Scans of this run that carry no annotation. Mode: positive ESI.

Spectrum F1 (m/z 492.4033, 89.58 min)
mz = 270.1328 404.2950 407.1315 410.0856 432.2190 433.1679 434.3649 447.2397 447.9725 456.3666 457.2328 474.3340 475.2794 483.9291
Abund = 131 64 107 99 175 67 52 1000 71 64 58 523 189 60

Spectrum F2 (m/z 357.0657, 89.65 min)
mz = 266.9987 267.9985 268.9953 270.9750 285.0087 286.0091 287.0059 341.0352 357.0665
Abund = 43 40 149 36 274 247 1000 32 870

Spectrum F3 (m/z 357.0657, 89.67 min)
mz = 266.9697 267.9766 268.9810 269.8937 271.0595 287.0202 338.3036 339.1463 341.1596
Abund = 226 164 1000 37 25 75 29 24 50

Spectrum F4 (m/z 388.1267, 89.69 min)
mz = 139.9258 201.0910 206.1113 257.9743 272.0377 298.2664 305.9142 318.2032 328.0418 329.9584 344.1865 369.3121 370.2270 371.2897
Abund = 407 232 235 226 401 739 224 309 583 317 234 1000 366 744

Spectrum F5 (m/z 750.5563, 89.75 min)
mz = 361.3099 364.2038 365.2281 387.3177 390.2886 609.5825 652.5902 665.2252 689.7850 690.5895 692.5630 707.6124 732.6007 733.6586
Abund = 268 809 308 237 855 685 574 553 413 341 329 318 1000 492

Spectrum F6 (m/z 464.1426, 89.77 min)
mz = 171.0425 179.1569 179.9992 375.8907 379.2800 380.7943 389.2798 404.2305 405.3816 406.2436 422.3902 445.4200 446.4062 447.2247
Abund = 59 47 57 70 94 48 41 97 148 94 47 140 311 1000

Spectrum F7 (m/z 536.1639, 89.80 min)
mz = 149.0444 167.0549 221.0835 223.0631 225.0416 239.0937 281.0502 299.0609 326.9637 341.0158 344.9754 359.0268 415.0352 417.8563
Abund = 666 121 126 77 48 64 850 1000 66 116 284 120 337 44

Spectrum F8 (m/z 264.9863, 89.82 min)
mz = 95.0854 97.1009 109.1008 111.1166 121.1006 123.1165 135.1163 149.1322 221.9923 222.9760 223.9772 224.9780 247.2411 264.9862
Abund = 47 45 44 29 29 26 49 34 36 1000 620 220 113 654

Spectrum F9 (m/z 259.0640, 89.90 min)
mz = 130.9169 140.1762 147.1507 157.0026 175.0104 185.1484 199.1006 200.0446 202.9449 213.0596 216.9418 227.1500 241.0785 242.2219
Abund = 144 188 138 446 145 392 374 115 201 441 693 187 1000 257

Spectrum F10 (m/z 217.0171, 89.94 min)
mz = 109.0714 115.0401 139.0214 147.1106 155.0936 157.1047 158.0657 159.0522 161.2048 173.0595 175.1915 182.0146 199.1274 200.1434
Abund = 127 178 61 125 581 252 76 39 66 368 87 101 1000 151

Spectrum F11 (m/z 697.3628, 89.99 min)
mz = 311.3218 312.3785 339.9545 573.6481 577.6926 599.4377 611.2842 612.4286 635.7437 637.4536 638.9166 661.2392 679.8154 680.5061
Abund = 378 56 95 42 106 1000 70 57 59 50 87 73 169 207

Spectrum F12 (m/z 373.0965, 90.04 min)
mz = 104.9923 187.0959 228.9001 266.9975 268.9956 270.9746 273.9748 285.0089 286.0098 287.0057 297.9734 301.0591 315.0010 357.0664
Abund = 39 50 100 44 132 54 222 283 154 1000 38 42 172 717

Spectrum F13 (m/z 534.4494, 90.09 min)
mz = 446.3990 448.9051 450.4460 452.1974 453.1615 474.3695 475.2261 476.2782 489.5589 491.0516 491.8892 499.2299 516.3796 517.3230
Abund = 142 227 102 155 95 271 364 152 106 146 116 124 1000 829

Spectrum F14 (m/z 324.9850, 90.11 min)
mz = 180.8210 197.1058 211.1658 241.0878 243.9861 265.1118 265.9452 266.9253 269.3038 270.2343 279.2365 282.0301 307.3755 308.1455
Abund = 64 52 70 52 71 67 1000 294 47 64 53 59 211 125

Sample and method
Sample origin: Mus musculus
MS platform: LTQ Orbitrap Velos
Method: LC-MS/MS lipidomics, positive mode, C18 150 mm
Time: 6 days
Material: brain cortex
Strain: C57BL/6J
Treatment: mock (PBS)
Extract: MPLEx chloroform/methanol, lipid phase
Data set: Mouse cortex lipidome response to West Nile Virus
